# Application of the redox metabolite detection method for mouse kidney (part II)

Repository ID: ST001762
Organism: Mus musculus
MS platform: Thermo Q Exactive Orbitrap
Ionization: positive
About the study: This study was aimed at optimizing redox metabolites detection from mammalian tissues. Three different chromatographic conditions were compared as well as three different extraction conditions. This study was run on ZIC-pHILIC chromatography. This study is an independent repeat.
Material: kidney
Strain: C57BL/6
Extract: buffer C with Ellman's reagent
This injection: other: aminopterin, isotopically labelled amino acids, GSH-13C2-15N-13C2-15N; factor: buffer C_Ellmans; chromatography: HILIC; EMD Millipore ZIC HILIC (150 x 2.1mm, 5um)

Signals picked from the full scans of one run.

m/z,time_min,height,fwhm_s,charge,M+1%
116.107,0.11,4.1e5,19,-,-
149.013,0.19,1.8e5,12,-,-
74.114,0.21,1.9e5,12,-,-
177.045,0.21,1.4e5,22,-,-
144.927,0.41,5.3e5,82,-,-
85.076,0.56,3.1e5,6,-,-
85.076,1.46,3.6e5,6,-,-
146.980,1.51,3.8e5,115,-,-
144.982,1.61,8.0e5,105,1,5
250.051,1.69,1.3e5,4,-,-
387.290,1.71,4.6e5,7,-,-
808.512,1.74,1.3e6,7,1,54
88.063,1.74,1.3e6,4,-,-
627.535,1.74,1.2e6,9,1,39
867.517,1.74,1.2e6,6,1,46
860.542,1.74,9.9e5,6,1,49
930.425,1.74,9.1e5,7,1,67
810.527,1.74,9.1e5,7,1,45
339.289,1.74,8.0e5,7,-,-
237.196,1.74,6.9e5,61,-,-
576.465,1.74,6.4e5,12,-,-
361.273,1.74,5.6e5,4,-,-
834.529,1.74,5.5e5,6,1,60
928.590,1.74,5.4e5,6,-,-
599.503,1.74,5.0e5,7,-,-
603.535,1.74,4.9e5,6,-,-
575.503,1.74,4.9e5,7,1,55
623.503,1.74,4.8e5,6,1,48
866.593,1.74,4.5e5,15,-,-
900.559,1.74,4.1e5,7,-,-
858.527,1.74,4.1e5,4,-,-
849.505,1.74,3.7e5,4,-,-
651.535,1.74,3.4e5,6,-,-
819.518,1.74,3.2e5,6,-,-
771.515,1.74,3.2e5,4,-,-
698.557,1.74,2.5e5,6,-,-
856.511,1.74,2.3e5,6,-,-
601.519,1.74,2.2e5,4,-,-
111.092,1.74,2.2e5,7,-,-
821.529,1.74,1.6e5,6,-,-
760.513,1.74,1.6e5,7,-,-
904.590,1.76,1.0e6,7,1,58
902.394,1.76,7.7e5,7,1,50
885.366,1.76,6.4e5,7,1,69
762.507,1.76,6.3e5,13,1,51
452.394,1.76,4.7e5,12,-,-
517.388,1.76,3.7e5,7,-,-
876.559,1.76,3.6e5,6,-,-
625.519,1.76,2.6e5,6,-,-
536.504,1.79,1.0e6,13,1,39
489.357,1.79,8.9e5,13,-,-
488.325,1.79,5.1e5,9,-,-
87.175,1.79,4.6e5,19,-,-
532.351,1.79,3.5e5,9,-,-
444.299,1.79,3.5e5,12,-,-
85.170,1.79,1.8e5,12,-,-
878.568,1.81,1.3e6,12,1,49
788.521,1.81,9.2e5,13,1,43
468.389,1.81,9.0e5,9,1,23
738.507,1.81,8.5e5,15,1,59
504.320,1.81,5.9e5,9,-,-
408.368,1.81,5.9e5,12,-,-
788.555,1.81,5.8e5,19,-,-
424.363,1.81,5.6e5,9,-,-
445.331,1.81,5.3e5,13,-,-
752.558,1.81,5.0e5,19,-,-
460.293,1.81,4.4e5,12,-,-
533.383,1.81,4.3e5,12,-,-
716.521,1.81,3.8e5,19,-,-
840.586,1.81,3.7e5,12,-,-
92.619,1.81,2.8e5,12,-,-
89.842,1.83,1.2e6,16,-,-
822.598,1.83,1.2e6,13,1,41
776.557,1.83,8.5e5,22,1,59
796.582,1.83,8.2e5,19,1,75
89.840,1.83,8.2e5,16,-,-
821.587,1.83,8.0e5,10,-,-
88.286,1.83,7.3e5,14,-,-
754.538,1.83,7.1e5,14,1,46
858.599,1.83,6.8e5,14,1,48
740.557,1.83,6.6e5,13,-,-
611.184,1.83,6.5e5,9,-,-
772.584,1.83,6.4e5,20,-,-
684.202,1.83,6.4e5,12,1,61
90.956,1.83,6.3e5,16,-,-
779.542,1.83,6.1e5,16,-,-
92.733,1.83,5.7e5,16,-,-
852.552,1.83,5.7e5,13,1,40
89.953,1.83,5.6e5,17,-,-
84.950,1.83,5.4e5,14,-,-
610.184,1.83,5.2e5,17,-,-
860.613,1.83,4.9e5,14,-,-
92.283,1.83,4.8e5,13,-,-
90.954,1.83,4.8e5,16,-,-
751.545,1.83,4.7e5,15,-,-
84.949,1.83,4.7e5,19,-,-
92.731,1.83,4.7e5,19,-,-
92.285,1.83,4.6e5,14,-,-
91.067,1.83,4.3e5,16,-,-
90.065,1.83,4.2e5,22,-,-
92.509,1.83,4.1e5,13,-,-
758.220,1.83,4.0e5,10,-,-
457.294,1.83,3.8e5,7,-,-
602.429,1.83,3.7e5,12,-,-
592.372,1.83,3.7e5,6,-,-
87.840,1.83,3.7e5,13,-,-
87.287,1.83,3.5e5,16,-,-
91.066,1.83,3.4e5,19,-,-
416.267,1.83,3.4e5,12,-,-
537.165,1.83,3.4e5,19,-,-
844.525,1.83,3.2e5,19,-,-
85.061,1.83,3.2e5,14,-,-
92.396,1.83,3.0e5,10,-,-
92.395,1.83,3.0e5,12,-,-
201.641,1.83,3.0e5,13,-,-
85.062,1.83,2.9e5,17,-,-
89.394,1.83,2.9e5,10,-,-
92.620,1.83,2.8e5,14,-,-
548.346,1.83,2.6e5,10,-,-
92.956,1.83,2.5e5,10,-,-
90.842,1.83,2.2e5,10,-,-
90.843,1.83,2.2e5,7,-,-
89.393,1.83,2.0e5,7,-,-
85.174,1.83,1.9e5,7,-,-
89.951,1.83,1.8e5,10,-,-
86.508,1.83,1.8e5,9,-,-
704.497,1.86,5.1e5,13,-,-
822.562,1.86,4.8e5,17,-,-
90.176,1.86,3.4e5,19,-,-
92.844,1.86,3.3e5,17,-,-
87.841,1.86,3.2e5,14,-,-
81.728,1.86,3.2e5,17,-,-
86.728,1.86,3.2e5,16,-,-
87.286,1.86,3.2e5,17,-,-
92.843,1.86,3.2e5,17,-,-
90.730,1.86,3.1e5,14,-,-
538.163,1.86,2.8e5,20,-,-
198.146,1.86,2.7e5,16,-,-
556.442,1.86,2.6e5,13,-,-
572.419,1.88,9.4e5,13,-,-
742.573,1.88,8.9e5,14,1,53
660.471,1.88,7.4e5,13,-,-
804.591,1.88,7.3e5,14,1,61
364.342,1.88,5.6e5,15,-,-
88.288,1.88,5.1e5,29,-,-
880.583,1.88,4.8e5,14,-,-
514.377,1.88,3.9e5,7,-,-
789.560,1.88,3.3e5,16,-,-
85.398,1.88,3.3e5,17,-,-
81.729,1.88,3.1e5,42,-,-
87.511,1.88,2.9e5,16,-,-
762.542,1.88,2.9e5,12,-,-
86.726,1.88,2.7e5,16,-,-
838.624,1.91,1.2e6,14,-,-
87.061,1.91,1.2e6,16,-,-
84.396,1.91,1.1e6,16,-,-
84.509,1.91,1.0e6,23,-,-
616.444,1.91,9.8e5,12,1,51
84.395,1.91,8.9e5,17,-,-
528.393,1.91,8.6e5,13,-,-
746.568,1.91,8.1e5,16,-,-
806.632,1.91,7.8e5,10,-,-
744.554,1.91,7.8e5,23,1,58
792.651,1.91,7.5e5,16,-,-
87.176,1.91,7.2e5,14,-,-
720.553,1.91,7.1e5,30,1,70
90.066,1.91,7.0e5,19,-,-
782.644,1.91,6.9e5,13,-,-
536.165,1.91,6.7e5,16,-,-
764.614,1.91,6.6e5,22,1,40
399.250,1.91,6.6e5,13,-,-
84.620,1.91,5.2e5,16,-,-
774.598,1.91,5.2e5,19,-,-
88.066,1.91,4.9e5,14,-,-
636.423,1.91,4.7e5,12,-,-
558.403,1.91,4.5e5,9,-,-
721.592,1.91,4.2e5,16,-,-
84.619,1.91,4.0e5,19,-,-
743.541,1.91,3.9e5,13,-,-
540.447,1.91,3.9e5,12,-,-
773.588,1.91,3.9e5,17,-,-
84.507,1.91,3.7e5,12,-,-
90.178,1.91,3.7e5,19,-,-
862.628,1.91,3.5e5,16,-,-
87.173,1.91,3.5e5,16,-,-
87.398,1.91,3.5e5,20,-,-
741.560,1.91,3.4e5,16,-,-
81.394,1.91,3.4e5,16,-,-
336.310,1.91,3.3e5,13,-,-
557.287,1.91,3.0e5,13,-,-
78.061,1.91,3.0e5,13,-,-
84.061,1.91,2.6e5,13,-,-
84.060,1.91,2.6e5,9,-,-
85.397,1.91,2.5e5,16,-,-
778.537,1.93,1.3e6,13,-,-
428.021,1.93,1.2e6,9,-,-
718.574,1.93,1.2e6,29,1,46
811.666,1.93,1.2e6,44,-,-
796.612,1.93,8.8e5,14,-,-
820.581,1.93,8.0e5,17,-,-
81.618,1.93,7.5e5,30,-,-
77.950,1.93,7.4e5,25,-,-
81.617,1.93,6.1e5,25,-,-
77.949,1.93,5.5e5,17,-,-
87.399,1.93,5.4e5,22,-,-
675.543,1.93,5.3e5,17,-,-
84.507,1.93,5.3e5,22,-,-
456.053,1.93,4.9e5,9,-,-
332.207,1.93,4.7e5,9,-,-
373.306,1.93,4.5e5,6,-,-
692.558,1.93,4.2e5,13,-,-
78.285,1.93,4.1e5,17,-,-
690.562,1.93,4.0e5,13,-,-
782.629,1.93,3.8e5,9,-,-
570.282,1.93,3.8e5,9,-,-
716.554,1.93,3.3e5,17,-,-
338.341,1.93,3.0e5,17,-,-
87.510,1.93,2.7e5,17,-,-
211.180,1.93,1.6e5,9,-,-
219.195,1.95,5.9e5,14,-,-
434.084,1.95,4.4e5,9,-,-
385.346,1.95,2.6e5,6,-,-
81.393,1.95,2.2e5,16,-,-
361.273,1.98,1.3e6,16,-,-
78.173,1.98,9.3e5,30,-,-
480.405,1.98,7.0e5,14,-,-
622.407,1.98,6.0e5,12,-,-
666.432,1.98,4.9e5,13,-,-
623.318,1.98,4.7e5,9,-,-
78.062,1.98,3.2e5,14,-,-
814.687,1.98,3.2e5,10,-,-
729.589,1.98,3.2e5,7,-,-
572.334,1.98,2.8e5,6,-,-
78.174,2.00,1.2e6,42,-,-
601.334,2.00,1.1e6,14,1,23
621.304,2.00,1.1e6,13,-,-
720.588,2.00,1.1e6,36,-,-
645.303,2.00,7.2e5,12,-,-
78.286,2.00,5.5e5,26,-,-
608.392,2.00,5.3e5,9,-,-
482.420,2.00,5.0e5,12,-,-
209.153,2.00,3.1e5,12,-,-
638.331,2.00,2.9e5,7,-,-
550.387,2.03,1.3e6,13,1,38
689.559,2.03,9.6e5,22,-,-
546.282,2.03,6.3e5,12,1,47
594.377,2.03,6.3e5,12,-,-
661.491,2.03,5.6e5,10,-,-
425.374,2.03,4.3e5,6,-,-
478.389,2.03,4.0e5,7,-,-
184.069,2.03,3.3e5,13,-,-
596.334,2.03,2.4e5,9,-,-
456.405,2.05,7.7e5,17,-,-
273.253,2.05,7.0e5,10,-,-
236.222,2.05,6.6e5,12,-,-
363.289,2.05,2.7e5,9,-,-
422.326,2.08,1.2e6,16,-,-
414.358,2.08,8.8e5,17,-,-
548.371,2.08,8.3e5,16,-,-
506.361,2.08,8.2e5,23,-,-
466.329,2.08,6.9e5,20,-,-
580.433,2.08,5.3e5,10,-,-
446.326,2.10,1.3e6,13,-,-
478.293,2.10,1.2e6,17,-,-
438.298,2.10,1.0e6,20,-,-
374.084,2.10,8.7e5,10,-,-
464.313,2.10,6.8e5,16,-,-
613.351,2.12,9.8e5,15,-,-
113.060,2.12,9.5e5,23,-,-
399.358,2.12,9.3e5,17,-,-
495.328,2.12,9.1e5,20,-,-
510.391,2.12,7.7e5,16,-,-
423.329,2.12,7.3e5,9,-,-
116.061,2.12,6.9e5,6,-,-
412.342,2.12,5.2e5,7,-,-
991.671,2.15,1.0e6,10,-,-
236.149,2.15,7.9e5,9,-,-
124.084,2.15,5.1e5,10,-,-
89.842,2.15,4.5e5,19,-,-
478.329,2.17,1.1e6,20,-,-
534.296,2.17,9.9e5,20,-,-
254.075,2.17,7.4e5,9,-,-
382.294,2.17,7.0e5,19,-,-
386.326,2.17,6.2e5,16,-,-
414.131,2.20,1.3e6,10,-,-
128.062,2.20,1.2e6,15,-,-
165.010,2.20,1.1e6,17,-,-
152.026,2.20,1.0e6,15,-,-
165.046,2.20,8.3e5,22,-,-
519.326,2.20,8.0e5,22,-,-
166.041,2.20,7.7e5,12,-,-
239.997,2.20,7.6e5,16,-,-
129.070,2.20,5.9e5,17,-,-
137.015,2.20,4.9e5,9,-,-
512.335,2.20,4.6e5,16,-,-
468.308,2.22,1.0e6,15,-,-
440.337,2.22,9.5e5,17,-,-
444.368,2.22,8.9e5,19,-,-
540.366,2.22,8.3e5,16,-,-
91.769,2.22,5.3e5,20,-,-
237.196,2.24,5.8e5,31,-,-
189.046,2.27,1.3e6,12,-,-
414.321,2.27,9.7e5,15,-,-
86.951,2.27,6.7e5,19,-,-
812.671,2.27,6.5e5,32,-,-
180.102,2.27,5.8e5,10,-,-
146.117,2.27,5.0e5,13,-,-
151.031,2.29,1.0e6,15,-,-
432.280,2.29,8.6e5,9,-,-
447.160,2.29,8.4e5,10,-,-
785.651,2.29,7.1e5,44,-,-
84.509,2.29,5.7e5,19,-,-
342.263,2.32,1.1e6,7,-,-
227.078,2.32,9.8e5,7,-,-
298.274,2.32,8.8e5,13,-,-
256.101,2.32,5.3e5,9,-,-
388.254,2.32,4.6e5,6,-,-
141.010,2.32,4.6e5,16,-,-
87.063,2.32,4.0e5,16,-,-
84.396,2.32,3.9e5,9,-,-
206.073,2.34,1.3e6,12,-,-
267.116,2.34,1.2e6,9,-,-
344.228,2.34,8.5e5,6,-,-
164.074,2.34,8.4e5,7,-,-
254.102,2.34,5.3e5,10,-,-
152.128,2.37,1.1e6,7,-,-
245.185,2.37,8.3e5,9,-,-
158.154,2.37,4.7e5,16,-,-
765.528,2.37,4.7e5,12,-,-
721.591,2.37,4.3e5,23,-,-
744.555,2.37,3.9e5,23,-,-
295.084,2.39,1.3e6,6,-,-
241.179,2.39,1.1e6,7,-,-
388.305,2.39,1.0e6,12,-,-
304.248,2.39,8.4e5,6,-,-
268.073,2.39,7.3e5,10,-,-
318.227,2.39,6.6e5,9,-,-
200.128,2.39,4.6e5,12,-,-
132.102,2.39,4.0e5,9,-,-
384.274,2.42,9.2e5,9,-,-
302.232,2.42,8.5e5,9,-,-
386.290,2.42,6.4e5,12,-,-
242.084,2.42,5.4e5,16,-,-
298.201,2.42,5.0e5,7,-,-
211.180,2.42,3.2e5,40,-,-
641.184,2.44,1.0e6,6,-,-
300.201,2.44,9.0e5,6,-,-
270.089,2.44,7.3e5,9,-,-
440.089,2.44,6.6e5,7,-,-
535.022,2.44,5.9e5,9,-,-
184.060,2.44,5.9e5,6,-,-
299.033,2.44,5.6e5,6,-,-
221.153,2.44,5.4e5,10,-,-
434.238,2.44,5.2e5,6,-,-
400.152,2.44,5.1e5,6,-,-
103.054,2.44,3.5e5,19,-,-
249.184,2.44,3.1e5,22,-,-
796.615,2.44,2.9e5,10,-,-
87.399,2.44,2.1e5,10,-,-
657.179,2.46,1.2e6,4,-,-
813.684,2.46,1.1e6,31,1,50
256.175,2.46,9.9e5,4,-,-
238.083,2.46,9.6e5,7,-,-
300.217,2.46,9.3e5,6,-,-
454.066,2.46,8.8e5,6,-,-
196.097,2.46,5.4e5,12,-,-
274.183,2.46,4.3e5,7,-,-
138.994,2.46,3.9e5,18,-,-
737.579,2.46,3.6e5,13,-,-
84.396,2.46,2.9e5,15,-,-
142.078,2.46,2.1e5,13,-,-
402.131,2.49,1.3e6,6,-,-
418.143,2.49,1.0e6,9,-,-
287.060,2.49,9.2e5,9,-,-
399.158,2.49,6.4e5,7,-,-
731.606,2.49,5.7e5,36,-,-
210.032,2.49,3.8e5,6,-,-
764.615,2.49,3.5e5,29,-,-
184.169,2.49,3.4e5,7,-,-
746.572,2.49,3.0e5,9,-,-
177.046,2.51,1.1e6,16,-,-
211.070,2.51,4.5e5,15,-,-
213.069,2.51,3.5e5,12,-,-
428.214,2.54,6.5e5,22,-,-
241.075,2.54,5.2e5,15,-,-
179.043,2.54,4.3e5,12,-,-
212.149,2.56,8.2e5,12,-,-
128.107,2.56,7.4e5,18,-,-
219.095,2.56,6.8e5,22,-,-
615.213,2.56,6.3e5,6,-,-
725.557,2.56,4.8e5,44,-,-
787.666,2.56,4.2e5,29,-,-
304.248,2.56,2.4e5,21,-,-
829.554,2.56,2.4e5,40,-,-
153.028,2.56,2.4e5,10,-,-
221.197,2.59,8.0e5,18,-,-
240.180,2.59,6.5e5,12,-,-
332.243,2.59,6.2e5,25,-,-
504.210,2.59,5.2e5,18,-,-
221.073,2.59,3.7e5,13,-,-
